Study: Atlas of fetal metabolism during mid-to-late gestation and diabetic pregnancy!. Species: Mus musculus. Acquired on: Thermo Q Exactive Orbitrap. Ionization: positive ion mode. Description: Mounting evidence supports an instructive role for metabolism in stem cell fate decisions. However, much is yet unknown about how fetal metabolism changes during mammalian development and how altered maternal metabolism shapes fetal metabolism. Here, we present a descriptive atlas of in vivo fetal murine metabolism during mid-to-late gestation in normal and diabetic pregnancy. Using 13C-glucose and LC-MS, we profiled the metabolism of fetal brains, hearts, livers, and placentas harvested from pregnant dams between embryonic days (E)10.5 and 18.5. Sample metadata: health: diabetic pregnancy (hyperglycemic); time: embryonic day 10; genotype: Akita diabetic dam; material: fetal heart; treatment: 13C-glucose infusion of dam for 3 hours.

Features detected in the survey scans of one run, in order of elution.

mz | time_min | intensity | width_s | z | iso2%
245.1139 | 7.08 | 4.2e4 | 48 | - | -
385.0046 | 7.08 | 3.8e4 | 13 | - | -
120.0563 | 7.08 | 3.7e4 | 16 | - | -
338.1829 | 7.08 | 3.6e4 | 16 | - | -
278.0195 | 7.08 | 2.7e4 | 13 | - | -
170.1180 | 7.08 | 2.7e4 | 38 | - | -
172.0972 | 7.08 | 2.4e4 | 45 | - | -
258.2237 | 7.13 | 2.5e5 | 23 | - | -
250.0517 | 7.13 | 2.3e5 | 16 | - | -
446.1600 | 7.13 | 2.2e5 | 23 | 1 | 18
258.0529 | 7.13 | 2.0e5 | 22 | - | -
405.0696 | 7.13 | 1.8e5 | 19 | - | -
315.1590 | 7.13 | 1.2e5 | 16 | - | -
174.0879 | 7.13 | 1.2e5 | 22 | - | -
219.1345 | 7.13 | 1.1e5 | 19 | - | -
270.1192 | 7.13 | 9.0e4 | 23 | - | -
314.1474 | 7.13 | 8.9e4 | 95 | - | -
452.1804 | 7.13 | 6.9e4 | 19 | - | -
445.1647 | 7.13 | 6.8e4 | 13 | - | -
375.1994 | 7.13 | 4.0e4 | 16 | - | -
284.1070 | 7.19 | 2.9e5 | 19 | - | -
92.0620 | 7.19 | 2.5e5 | 13 | - | -
296.0665 | 7.19 | 2.5e5 | 13 | - | -
343.1541 | 7.19 | 2.4e5 | 19 | - | -
104.1078 | 7.19 | 1.5e5 | 16 | - | -
469.1991 | 7.19 | 1.4e5 | 13 | - | -
201.1604 | 7.19 | 1.3e5 | 10 | - | -
404.2080 | 7.19 | 1.3e5 | 13 | - | -
204.1235 | 7.19 | 1.1e5 | 23 | - | -
654.3333 | 7.19 | 1.0e5 | 13 | - | -
184.0738 | 7.19 | 1.0e5 | 32 | - | -
296.2587 | 7.19 | 9.3e4 | 16 | - | -
146.1656 | 7.19 | 8.1e4 | 22 | - | -
262.1039 | 7.19 | 7.9e4 | 13 | - | -
283.1104 | 7.19 | 7.0e4 | 23 | - | -
98.9840 | 7.19 | 6.3e4 | 19 | - | -
335.0958 | 7.19 | 5.7e4 | 13 | - | -
298.2748 | 7.19 | 5.6e4 | 22 | - | -
299.3068 | 7.19 | 5.6e4 | 22 | - | -
86.0964 | 7.19 | 5.5e4 | 19 | - | -
188.1288 | 7.19 | 4.5e4 | 80 | - | -
212.1753 | 7.19 | 4.4e4 | 28 | - | -
71.0728 | 7.19 | 3.6e4 | 13 | - | -
259.1084 | 7.23 | 2.9e5 | 23 | - | -
258.1287 | 7.23 | 2.3e5 | 23 | - | -
315.1498 | 7.23 | 1.7e5 | 29 | - | -
258.0841 | 7.23 | 1.5e5 | 26 | - | -
472.1355 | 7.23 | 1.1e5 | 13 | - | -
258.1494 | 7.23 | 9.2e4 | 16 | - | -
152.0478 | 7.23 | 7.7e4 | 233 | - | -
114.0556 | 7.23 | 2.8e4 | 26 | - | -
263.1467 | 7.29 | 2.3e5 | 16 | - | -
130.0502 | 7.29 | 2.0e5 | 13 | - | -
389.1802 | 7.29 | 1.4e5 | 16 | - | -
312.1402 | 7.29 | 1.1e5 | 22 | - | -
258.1715 | 7.29 | 9.1e4 | 22 | - | -
273.0188 | 7.29 | 8.5e4 | 13 | - | -
245.0809 | 7.29 | 8.1e4 | 13 | - | -
90.0668 | 7.29 | 8.0e4 | 19 | - | -
86.0609 | 7.29 | 6.5e4 | 65 | - | -
328.1873 | 7.29 | 6.0e4 | 16 | - | -
196.0609 | 7.29 | 5.3e4 | 35 | - | -
205.1076 | 7.29 | 3.6e4 | 22 | - | -
773.0795 | 7.34 | 2.4e5 | 32 | - | -
114.0668 | 7.34 | 2.0e5 | 25 | - | -
523.0493 | 7.34 | 1.7e5 | 13 | - | -
398.0340 | 7.34 | 1.6e5 | 16 | - | -
343.1652 | 7.34 | 1.4e5 | 29 | - | -
284.0806 | 7.34 | 1.2e5 | 26 | - | -
301.1432 | 7.34 | 6.9e4 | 26 | - | -
91.0527 | 7.34 | 5.8e4 | 22 | - | -
131.0821 | 7.34 | 5.5e4 | 22 | - | -
87.0794 | 7.34 | 4.9e4 | 22 | - | -
648.0625 | 7.34 | 4.7e4 | 19 | - | -
164.0923 | 7.34 | 3.4e4 | 38 | - | -
189.0875 | 7.34 | 2.6e4 | 22 | - | -
132.0908 | 7.40 | 2.6e5 | 19 | - | -
230.0964 | 7.40 | 2.6e5 | 22 | - | -
590.1148 | 7.40 | 2.4e5 | 16 | 1 | -
715.1301 | 7.40 | 2.0e5 | 16 | 1 | 27
170.0581 | 7.40 | 1.9e5 | 22 | - | -
132.0853 | 7.40 | 1.6e5 | 29 | - | -
126.0173 | 7.40 | 1.4e5 | 25 | - | -
90.0467 | 7.40 | 1.3e5 | 16 | - | -
90.0330 | 7.40 | 1.1e5 | 22 | - | -
90.0580 | 7.40 | 7.7e4 | 26 | - | -
468.1097 | 7.40 | 7.3e4 | 13 | - | -
405.2099 | 7.40 | 6.6e4 | 26 | - | -
442.0529 | 7.40 | 6.2e4 | 22 | - | -
775.0745 | 7.40 | 5.4e4 | 13 | - | -
217.1300 | 7.40 | 5.4e4 | 19 | - | -
467.0945 | 7.40 | 4.1e4 | 13 | - | -
320.0919 | 7.40 | 4.1e4 | 16 | - | -
90.0596 | 7.40 | 3.9e4 | 19 | - | -
290.1004 | 7.40 | 3.3e4 | 22 | - | -
129.0664 | 7.45 | 2.3e5 | 22 | - | -
626.0822 | 7.45 | 1.8e5 | 25 | 1 | 25
126.0610 | 7.45 | 1.1e5 | 19 | - | -
126.0026 | 7.45 | 8.3e4 | 25 | - | -
406.1286 | 7.45 | 7.3e4 | 16 | - | -
751.0957 | 7.45 | 4.9e4 | 22 | - | -
230.0451 | 7.45 | 3.2e4 | 31 | - | -
196.0811 | 7.45 | 2.0e4 | 28 | - | -
147.1005 | 7.50 | 2.4e5 | 22 | - | -
84.0451 | 7.50 | 2.2e5 | 12 | - | -
167.0490 | 7.50 | 2.1e5 | 28 | - | -
501.0672 | 7.50 | 2.1e5 | 22 | - | -
127.0219 | 7.50 | 2.0e5 | 25 | - | -
151.0897 | 7.50 | 1.2e5 | 12 | - | -
518.0939 | 7.50 | 1.1e5 | 19 | - | -
90.0471 | 7.50 | 1.0e5 | 16 | - | -
127.0195 | 7.50 | 9.5e4 | 22 | - | -
110.0584 | 7.50 | 6.5e4 | 19 | - | -
393.0786 | 7.50 | 6.5e4 | 16 | - | -
985.1304 | 7.50 | 6.3e4 | 19 | - | -
130.0336 | 7.50 | 5.9e4 | 19 | - | -
156.1292 | 7.50 | 4.9e4 | 44 | - | -
503.0627 | 7.50 | 4.8e4 | 19 | - | -
232.0822 | 7.50 | 4.3e4 | 28 | - | -
246.0227 | 7.50 | 2.4e4 | 28 | - | -
735.1019 | 7.56 | 2.3e5 | 25 | 1 | 25
147.0691 | 7.56 | 1.8e5 | 25 | - | -
125.9846 | 7.56 | 1.4e5 | 32 | - | -
860.1171 | 7.56 | 1.4e5 | 19 | 1 | 32
353.0874 | 7.56 | 6.1e4 | 19 | - | -
148.0984 | 7.56 | 6.1e4 | 19 | - | -
110.0079 | 7.56 | 6.0e4 | 22 | - | -
272.0916 | 7.56 | 5.7e4 | 22 | - | -
189.1238 | 7.56 | 5.2e4 | 26 | - | -
672.5935 | 7.56 | 5.1e4 | 19 | - | -
225.1238 | 7.56 | 3.4e4 | 19 | - | -
131.0476 | 7.56 | 3.4e4 | 25 | - | -
275.0902 | 7.56 | 2.7e4 | 19 | - | -
212.0556 | 7.56 | 2.7e4 | 22 | - | -
86.0518 | 7.56 | 1.9e4 | 16 | - | -
321.1155 | 7.61 | 2.5e5 | 28 | 1 | 12
126.0375 | 7.61 | 2.3e5 | 19 | - | -
92.0172 | 7.61 | 2.1e5 | 22 | - | -
101.0717 | 7.61 | 1.7e5 | 25 | - | -
360.0570 | 7.61 | 1.2e5 | 25 | - | -
171.0769 | 7.61 | 1.1e5 | 25 | - | -
351.0809 | 7.61 | 1.1e5 | 22 | 1 | -
136.0616 | 7.61 | 9.4e4 | 22 | - | -
426.0485 | 7.61 | 8.7e4 | 25 | - | -
126.0090 | 7.61 | 8.3e4 | 19 | - | -
212.0845 | 7.61 | 8.3e4 | 31 | - | -
152.0937 | 7.61 | 8.1e4 | 28 | - | -
111.0271 | 7.61 | 7.4e4 | 22 | - | -
522.1218 | 7.61 | 7.4e4 | 19 | - | -
156.0979 | 7.61 | 6.6e4 | 44 | - | -
126.0126 | 7.61 | 4.8e4 | 25 | - | -
629.0764 | 7.61 | 3.8e4 | 19 | - | -
723.1145 | 7.61 | 3.7e4 | 22 | - | -
111.0248 | 7.61 | 3.1e4 | 22 | - | -
237.1967 | 7.61 | 2.8e4 | 19 | - | -
161.0926 | 7.61 | 2.7e4 | 22 | - | -
647.1362 | 7.61 | 2.6e4 | 12 | - | -
204.0871 | 7.61 | 2.5e4 | 25 | - | -
293.1460 | 7.66 | 2.8e5 | 22 | 1 | -
358.1649 | 7.66 | 2.7e5 | 25 | - | -
147.0848 | 7.66 | 2.2e5 | 22 | - | -
559.1594 | 7.66 | 1.9e5 | 22 | 1 | -
272.0804 | 7.66 | 1.8e5 | 25 | 1 | 18
147.0641 | 7.66 | 1.7e5 | 19 | - | -
789.1324 | 7.66 | 1.5e5 | 25 | 1 | -
147.0881 | 7.66 | 1.5e5 | 13 | - | -
147.0672 | 7.66 | 1.2e5 | 25 | - | -
469.0774 | 7.66 | 9.1e4 | 22 | - | -
594.0923 | 7.66 | 8.8e4 | 19 | - | -
73.7904 | 7.66 | 8.8e4 | 22 | - | -
914.1461 | 7.66 | 7.4e4 | 25 | - | -
278.1005 | 7.66 | 5.7e4 | 28 | - | -
109.9968 | 7.66 | 5.7e4 | 19 | - | -
598.1008 | 7.66 | 5.5e4 | 22 | - | -
719.1063 | 7.66 | 5.5e4 | 19 | - | -
130.0110 | 7.66 | 5.2e4 | 16 | - | -
542.0697 | 7.66 | 4.8e4 | 19 | - | -
367.1508 | 7.66 | 4.7e4 | 25 | - | -
130.0450 | 7.66 | 4.6e4 | 16 | - | -
110.0306 | 7.66 | 4.3e4 | 22 | - | -
669.1345 | 7.66 | 4.3e4 | 19 | - | -
208.1186 | 7.66 | 4.1e4 | 31 | - | -
494.1405 | 7.66 | 4.0e4 | 12 | - | -
156.0250 | 7.66 | 4.0e4 | 53 | - | -
506.1270 | 7.66 | 3.6e4 | 19 | - | -
173.0925 | 7.66 | 3.2e4 | 22 | - | -
473.0860 | 7.66 | 3.2e4 | 19 | - | -
163.0617 | 7.66 | 2.3e4 | 16 | - | -
190.0504 | 7.66 | 2.1e4 | 22 | - | -
147.0515 | 7.71 | 1.9e5 | 25 | - | -
123.0559 | 7.71 | 1.2e5 | 31 | - | -
258.0761 | 7.71 | 7.8e4 | 31 | - | -
130.0351 | 7.71 | 7.3e4 | 22 | - | -
116.1075 | 7.71 | 6.1e4 | 19 | - | -
757.0840 | 7.71 | 5.4e4 | 25 | - | -
130.0691 | 7.71 | 5.0e4 | 19 | - | -
110.0425 | 7.71 | 5.0e4 | 19 | - | -
116.0349 | 7.71 | 4.6e4 | 19 | - | -
508.1059 | 7.71 | 3.3e4 | 19 | - | -
272.1723 | 7.71 | 3.2e4 | 25 | - | -
224.1863 | 7.71 | 3.2e4 | 25 | - | -
726.2002 | 7.71 | 2.9e4 | 28 | - | -
133.0450 | 7.71 | 2.7e4 | 16 | - | -
244.1661 | 7.71 | 2.6e4 | 22 | - | -
156.1029 | 7.71 | 2.6e4 | 28 | - | -
311.1241 | 7.71 | 2.4e4 | 34 | - | -
741.0875 | 7.71 | 2.4e4 | 16 | - | -
329.0061 | 7.71 | 2.0e4 | 25 | - | -
361.1733 | 7.71 | 1.7e4 | 19 | - | -
82.0530 | 7.71 | 1.5e4 | 19 | - | -
147.1252 | 7.76 | 2.0e5 | 16 | - | -
144.9826 | 7.76 | 7.2e4 | 217 | - | -
156.0702 | 7.76 | 5.2e4 | 19 | - | -
219.0407 | 7.76 | 5.2e4 | 19 | - | -
507.0547 | 7.76 | 4.7e4 | 19 | - | -
323.1456 | 7.76 | 4.5e4 | 22 | - | -
87.0561 | 7.76 | 3.8e4 | 22 | - | -
188.0050 | 7.76 | 3.2e4 | 28 | - | -
156.0495 | 7.76 | 3.2e4 | 31 | - | -
142.0869 | 7.76 | 2.8e4 | 22 | - | -
428.1767 | 7.76 | 2.6e4 | 15 | - | -
251.0702 | 7.76 | 2.3e4 | 12 | - | -
185.0330 | 7.76 | 2.3e4 | 12 | - | -
112.0512 | 7.76 | 2.1e4 | 12 | - | -
134.0581 | 7.76 | 1.9e4 | 13 | - | -
473.1209 | 7.82 | 1.5e5 | 22 | - | -
169.0588 | 7.82 | 1.1e5 | 25 | - | -
220.0821 | 7.82 | 9.9e4 | 22 | - | -
167.0344 | 7.82 | 6.3e4 | 19 | - | -
382.0390 | 7.82 | 6.2e4 | 22 | - | -
550.1619 | 7.82 | 5.4e4 | 19 | - | -
231.1345 | 7.82 | 3.7e4 | 19 | - | -
344.1494 | 7.82 | 3.5e4 | 19 | - | -
268.1035 | 7.82 | 2.5e4 | 22 | - | -
117.0665 | 7.82 | 2.1e4 | 28 | - | -
225.0545 | 7.82 | 2.1e4 | 16 | - | -
155.0430 | 7.87 | 1.6e5 | 15 | - | -
361.1837 | 7.87 | 1.4e5 | 22 | - | -
352.1023 | 7.87 | 8.0e4 | 22 | - | -
433.1068 | 7.87 | 7.7e4 | 15 | - | -
212.0595 | 7.87 | 6.2e4 | 25 | - | -
87.0449 | 7.87 | 5.7e4 | 15 | - | -
397.0955 | 7.87 | 4.2e4 | 12 | - | -
204.1349 | 7.87 | 4.1e4 | 19 | - | -
365.1060 | 7.87 | 3.9e4 | 15 | - | -
413.0900 | 7.87 | 3.9e4 | 12 | - | -
191.0919 | 7.87 | 2.7e4 | 15 | - | -
171.0174 | 7.87 | 2.0e4 | 12 | - | -
657.2756 | 7.87 | 1.9e4 | 12 | - | -
219.0981 | 7.92 | 1.6e5 | 19 | 1 | -
157.0745 | 7.92 | 9.7e4 | 50 | - | -
265.0243 | 7.92 | 8.8e4 | 15 | - | -
301.1434 | 7.92 | 8.2e4 | 19 | - | -
152.0736 | 7.92 | 7.7e4 | 9 | - | -
156.0996 | 7.92 | 7.5e4 | 19 | - | -
270.0649 | 7.92 | 7.3e4 | 31 | - | -
233.0774 | 7.92 | 7.2e4 | 12 | - | -
86.0609 | 7.92 | 6.3e4 | 31 | - | -
156.0574 | 7.92 | 6.2e4 | 28 | - | -
156.0707 | 7.92 | 6.1e4 | 12 | - | -
266.1242 | 7.92 | 5.3e4 | 19 | - | -
146.9808 | 7.92 | 4.8e4 | 115 | - | -
295.1143 | 7.92 | 4.2e4 | 31 | - | -
183.1497 | 7.92 | 3.5e4 | 15 | - | -
182.0454 | 7.92 | 3.2e4 | 12 | - | -
276.0850 | 7.92 | 2.3e4 | 19 | - | -
190.0715 | 7.97 | 2.8e5 | 18 | - | -
315.1590 | 7.97 | 1.9e5 | 19 | - | -
291.0855 | 7.97 | 1.4e5 | 21 | - | -
519.1803 | 7.97 | 1.2e5 | 15 | - | -
273.0756 | 7.97 | 8.8e4 | 21 | - | -
293.0928 | 7.97 | 8.8e4 | 18 | - | -
346.0478 | 7.97 | 7.4e4 | 12 | - | -
310.0573 | 7.97 | 7.1e4 | 25 | - | -
595.1600 | 7.97 | 4.8e4 | 12 | - | -
531.1376 | 7.97 | 4.6e4 | 28 | - | -
318.1304 | 7.97 | 4.0e4 | 22 | - | -
333.1776 | 7.97 | 4.0e4 | 12 | - | -
308.0336 | 7.97 | 3.8e4 | 12 | - | -
192.0874 | 7.97 | 2.6e4 | 15 | - | -
435.1290 | 8.02 | 1.8e5 | 15 | 1 | 28
148.0425 | 8.02 | 1.4e5 | 12 | - | -
331.0701 | 8.02 | 1.2e5 | 22 | - | -
203.1148 | 8.02 | 9.3e4 | 18 | - | -
88.1129 | 8.02 | 8.6e4 | 21 | - | -
98.9838 | 8.02 | 7.9e4 | 12 | - | -
441.1492 | 8.02 | 4.0e4 | 15 | - | -
71.0726 | 8.02 | 2.5e4 | 15 | - | -
184.0371 | 8.07 | 2.1e5 | 25 | - | -
359.1489 | 8.07 | 2.0e5 | 31 | - | -
148.0547 | 8.07 | 1.9e5 | 25 | - | -
148.0124 | 8.07 | 1.7e5 | 15 | - | -
493.1238 | 8.07 | 1.3e5 | 19 | - | -
202.0712 | 8.07 | 1.1e5 | 25 | - | -
513.1406 | 8.07 | 1.0e5 | 25 | - | -
175.0719 | 8.07 | 7.7e4 | 28 | - | -
477.1619 | 8.07 | 7.6e4 | 19 | - | -
148.0828 | 8.07 | 7.1e4 | 31 | - | -
148.0497 | 8.07 | 6.6e4 | 25 | - | -
175.1087 | 8.07 | 6.0e4 | 31 | - | -
361.1555 | 8.07 | 6.0e4 | 34 | - | -
109.0607 | 8.07 | 3.3e4 | 21 | - | -
169.1227 | 8.07 | 2.7e4 | 31 | - | -
423.1841 | 8.07 | 2.6e4 | 54 | - | -
125.0000 | 8.12 | 2.1e5 | 22 | - | -
351.1108 | 8.12 | 1.1e5 | 19 | - | -
86.0964 | 8.12 | 1.1e5 | 12 | - | -
263.0502 | 8.12 | 9.3e4 | 35 | - | -
367.2140 | 8.12 | 7.4e4 | 16 | - | -
799.2432 | 8.12 | 6.7e4 | 22 | 1 | -
103.0590 | 8.12 | 4.8e4 | 25 | - | -
331.1268 | 8.12 | 4.3e4 | 22 | - | -
85.0486 | 8.12 | 4.1e4 | 19 | - | -
80.9736 | 8.12 | 3.6e4 | 19 | - | -
164.0921 | 8.12 | 3.3e4 | 40 | - | -
78.0469 | 8.12 | 2.8e4 | 15 | - | -
184.0498 | 8.18 | 3.0e5 | 12 | - | -
389.1226 | 8.18 | 2.9e5 | 19 | - | -
102.0557 | 8.18 | 2.2e5 | 22 | - | -
148.0671 | 8.18 | 1.9e5 | 28 | - | -
582.2120 | 8.18 | 1.2e5 | 16 | - | -
318.0485 | 8.18 | 1.2e5 | 22 | - | -
339.1088 | 8.18 | 7.3e4 | 19 | - | -
164.0742 | 8.18 | 5.9e4 | 22 | - | -
307.5757 | 8.18 | 5.9e4 | 19 | - | -
161.1288 | 8.18 | 5.8e4 | 28 | - | -
402.1554 | 8.18 | 5.7e4 | 25 | - | -
148.0466 | 8.18 | 5.6e4 | 22 | - | -
246.0801 | 8.18 | 4.8e4 | 37 | - | -
104.0624 | 8.18 | 4.1e4 | 25 | - | -
71.0732 | 8.18 | 3.4e4 | 19 | - | -
150.0752 | 8.18 | 3.1e4 | 25 | - | -
86.0517 | 8.18 | 3.0e4 | 19 | - | -
107.0710 | 8.18 | 2.1e4 | 60 | - | -
222.0298 | 8.23 | 2.6e5 | 28 | - | -
339.1434 | 8.23 | 1.7e5 | 22 | - | -
184.0944 | 8.23 | 1.7e5 | 28 | - | -
136.0514 | 8.23 | 1.6e5 | 13 | - | -
297.5890 | 8.23 | 1.5e5 | 19 | - | -
264.0481 | 8.23 | 1.1e5 | 31 | - | -
359.1695 | 8.23 | 9.4e4 | 16 | - | -
148.0355 | 8.23 | 6.7e4 | 28 | - | -
148.0529 | 8.23 | 6.4e4 | 25 | - | -
113.0004 | 8.23 | 4.9e4 | 15 | - | -
330.1707 | 8.23 | 4.5e4 | 44 | - | -
274.1039 | 8.23 | 3.7e4 | 22 | - | -
104.1070 | 8.23 | 2.1e4 | 15 | - | -
184.1103 | 8.28 | 2.5e5 | 13 | - | -
159.0768 | 8.28 | 2.1e5 | 25 | - | -
170.0427 | 8.28 | 1.2e5 | 34 | - | -
336.1409 | 8.28 | 9.6e4 | 19 | - | -
381.1042 | 8.28 | 9.0e4 | 16 | - | -
285.1199 | 8.28 | 8.0e4 | 22 | - | -
384.1156 | 8.28 | 7.2e4 | 13 | - | -
186.1608 | 8.28 | 5.6e4 | 16 | - | -
246.1568 | 8.28 | 5.1e4 | 31 | - | -
148.0744 | 8.28 | 2.9e4 | 19 | - | -
158.0452 | 8.33 | 1.5e5 | 19 | - | -
144.0660 | 8.33 | 1.5e5 | 22 | - | -
339.0938 | 8.33 | 9.9e4 | 16 | - | -
284.0335 | 8.33 | 9.7e4 | 16 | - | -
134.0281 | 8.33 | 3.8e4 | 19 | - | -
417.1439 | 8.33 | 3.6e4 | 25 | - | -
360.1511 | 8.39 | 1.3e5 | 60 | - | -
116.0349 | 8.39 | 1.0e5 | 23 | - | -
198.0377 | 8.39 | 9.7e4 | 16 | - | -
88.0402 | 8.39 | 9.5e4 | 23 | - | -
428.1800 | 8.39 | 6.7e4 | 16 | - | -
373.1648 | 8.39 | 5.9e4 | 16 | - | -
358.1230 | 8.39 | 5.6e4 | 16 | - | -
249.0545 | 8.39 | 4.4e4 | 16 | - | -
361.0755 | 8.39 | 3.8e4 | 13 | - | -
156.0555 | 8.39 | 3.6e4 | 42 | - | -
490.1778 | 8.39 | 3.4e4 | 23 | - | -
156.1292 | 8.39 | 3.2e4 | 19 | - | -
162.1128 | 8.39 | 2.8e4 | 19 | - | -
219.0981 | 8.39 | 2.8e4 | 16 | - | -
156.1015 | 8.39 | 2.5e4 | 26 | - | -
117.0382 | 8.39 | 2.3e4 | 16 | - | -
156.0826 | 8.39 | 2.3e4 | 19 | - | -
89.0434 | 8.39 | 2.3e4 | 13 | - | -
340.0288 | 8.44 | 1.2e5 | 32 | - | -
156.0270 | 8.44 | 1.1e5 | 13 | - | -
238.0928 | 8.44 | 1.0e5 | 29 | - | -
227.2236 | 8.44 | 6.1e4 | 29 | - | -
560.0804 | 8.44 | 4.9e4 | 19 | - | -
178.0092 | 8.44 | 4.8e4 | 16 | - | -
271.1045 | 8.44 | 4.5e4 | 22 | - | -
302.0641 | 8.44 | 4.4e4 | 19 | - | -
378.0701 | 8.44 | 4.2e4 | 13 | - | -
134.0619 | 8.44 | 3.6e4 | 19 | - | -
156.0983 | 8.44 | 3.4e4 | 16 | - | -
156.0840 | 8.44 | 3.3e4 | 22 | - | -
381.0803 | 8.44 | 2.9e4 | 16 | - | -
156.0705 | 8.44 | 2.7e4 | 32 | - | -
335.0645 | 8.44 | 2.6e4 | 19 | - | -
148.0045 | 8.44 | 2.4e4 | 16 | - | -
179.0642 | 8.44 | 2.3e4 | 457 | - | -
356.0879 | 8.44 | 2.2e4 | 16 | - | -
170.1181 | 8.44 | 1.8e4 | 49 | - | -
